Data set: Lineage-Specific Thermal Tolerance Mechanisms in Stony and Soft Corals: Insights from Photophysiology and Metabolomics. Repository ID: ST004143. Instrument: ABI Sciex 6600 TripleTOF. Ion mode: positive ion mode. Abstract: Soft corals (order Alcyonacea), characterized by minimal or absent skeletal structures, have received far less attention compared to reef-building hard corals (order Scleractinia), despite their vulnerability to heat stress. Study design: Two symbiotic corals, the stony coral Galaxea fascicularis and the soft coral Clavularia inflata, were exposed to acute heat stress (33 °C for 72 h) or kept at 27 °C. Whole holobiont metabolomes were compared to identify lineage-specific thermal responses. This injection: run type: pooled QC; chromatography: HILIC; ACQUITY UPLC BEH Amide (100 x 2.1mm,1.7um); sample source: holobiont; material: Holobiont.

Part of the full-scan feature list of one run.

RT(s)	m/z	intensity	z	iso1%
159	633.452	4.6e7	1	52
159	974.583	4.3e7	1	55
159	359.258	2.8e7	1	26
159	331.227	2.4e7	1	28
159	748.608	1.8e7	1	56
160	635.467	6.7e7	1	43
160	976.598	6.0e7	1	53
160	393.224	3.9e7	1	19
160	981.553	2.8e7	1	55
160	598.504	2.4e7	1	37
160	333.242	6.8e7	1	23
161	401.155	1.2e8	1	19
161	607.436	3.5e7	1	44
161	948.568	3.3e7	1	56
161	720.577	2.7e7	1	51
161	694.562	1.9e7	1	39
162	609.451	5.6e7	1	48
162	950.583	4.9e7	1	55
162	955.538	2.6e7	1	58
162	611.467	2.2e7	1	42
162	383.145	2.3e7	1	20
162	665.267	2.3e7	1	37
162	415.171	2.2e7	1	19
162	540.219	1.7e7	1	30
163	696.577	2.0e7	1	44
165	136.062	1.3e8	1	5
166	212.059	1.3e8	1	7
166	521.330	3.9e7	1	34
168	343.307	3.4e7	1	18
170	428.374	2.2e7	1	27
172	188.139	2.3e7	-	-
173	137.046	6.8e8	1	5
173	644.452	2.4e8	1	42
173	400.342	3.5e7	1	25
174	546.379	1.8e7	1	29
175	522.379	1.7e7	1	32
177	347.145	2.3e7	1	16
180	132.102	3.6e7	1	7
181	562.374	3.0e9	1	36
183	536.358	2.0e7	1	32
185	333.129	6.4e7	1	14
186	466.329	6.8e7	1	26
187	490.374	2.6e8	1	29
187	568.340	1.6e7	1	33
190	177.066	1.7e7	1	9
191	316.248	1.9e7	1	15
193	510.392	2.2e8	1	29
195	496.376	3.7e7	1	28
196	482.361	3.0e7	1	27
196	396.359	1.1e8	1	26
197	208.133	2.3e7	1	14
200	239.187	2.8e7	1	13
200	182.140	2.8e7	1	8
201	140.002	2.5e7	-	-
202	288.217	1.6e7	1	19
205	140.002	2.6e7	-	-
207	374.290	1.8e7	1	24
209	276.108	1.3e8	1	13
209	112.051	4.3e7	1	4
209	168.066	2.1e7	1	10
209	298.090	1.7e7	1	13
210	140.002	2.8e7	-	-
210	124.024	1.6e7	-	-
211	142.035	1.6e7	-	-
213	202.107	2.3e7	1	10
218	124.024	1.8e7	-	-
219	443.384	6.2e7	1	28
221	174.113	4.4e7	1	9
222	138.055	1.5e8	1	8
223	415.353	4.9e7	1	27
225	231.145	3.6e8	1	10
228	321.276	4.5e7	1	19
228	180.150	1.7e7	1	11
228	160.133	1.3e8	1	9
231	124.024	2.0e7	-	-
232	174.112	1.8e9	1	9
232	193.089	8.8e7	1	9
232	131.070	5.2e7	1	6
232	196.094	2.9e7	1	9
232	347.218	2.3e7	1	18
232	382.379	6.3e7	1	24
232	142.086	1.9e7	1	6
233	157.108	2.0e7	1	5
234	124.024	2.0e7	-	-
240	198.079	3.7e8	1	6
240	168.069	6.6e7	1	5
240	220.061	3.3e7	1	5
240	417.134	3.0e7	1	13
240	614.206	2.6e7	1	22
240	395.152	2.5e7	1	12
241	217.130	2.3e8	1	9
241	158.081	9.0e7	1	8
241	246.170	2.5e7	1	14
243	84.081	7.7e7	1	6
244	143.129	2.6e8	1	6
244	170.140	7.4e8	1	8
251	174.112	3.7e8	1	9
254	118.123	2.9e7	1	7
256	124.024	2.9e7	-	-
257	232.154	3.3e8	1	12
